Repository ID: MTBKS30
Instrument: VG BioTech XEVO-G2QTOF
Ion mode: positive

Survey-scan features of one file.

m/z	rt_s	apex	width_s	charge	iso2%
227.168	271	5.4e2	1	-	-
591.282	271	1.4e3	2	-	-
622.290	271	1.2e3	1	-	-
119.085	271	1.0e3	3	-	-
411.178	271	9.8e2	2	-	-
449.106	271	7.6e2	1	-	-
339.102	271	7.6e2	1	-	-
194.165	272	5.9e2	1	-	-
739.354	272	1.3e3	1	-	-
303.051	272	6.8e2	2	-	-
109.101	272	5.6e2	3	-	-
739.316	272	5.4e2	2	-	-
563.195	272	1.7e3	2	1	-
207.064	272	6.7e2	2	-	-
740.359	272	6.4e2	0	-	-
389.124	272	6.2e2	2	-	-
996.471	272	6.8e2	1	-	-
411.162	272	6.2e2	1	-	-
578.304	272	5.9e2	1	-	-
1244.560	273	5.8e2	2	-	-
593.318	273	5.7e2	1	-	-
756.325	273	5.6e2	1	-	-
739.350	273	1.7e3	1	-	-
574.274	273	1.6e3	1	-	-
588.254	273	1.4e3	1	-	-
740.343	273	6.9e2	2	-	-
609.290	273	1.6e3	1	-	-
1244.579	273	6.2e2	1	-	-
591.281	273	1.3e3	1	-	-
1162.441	273	1.3e3	1	-	-
1249.558	273	1.5e3	1	-	-
738.345	273	1.1e3	1	-	-
755.354	273	9.8e2	1	-	-
420.181	273	5.6e2	1	-	-
625.790	273	1.5e3	1	-	-
401.158	273	8.4e2	2	-	-
295.133	273	6.7e2	1	-	-
567.238	273	6.0e2	2	-	-
575.289	274	1.1e3	3	-	-
1162.454	274	1.1e3	2	1	33
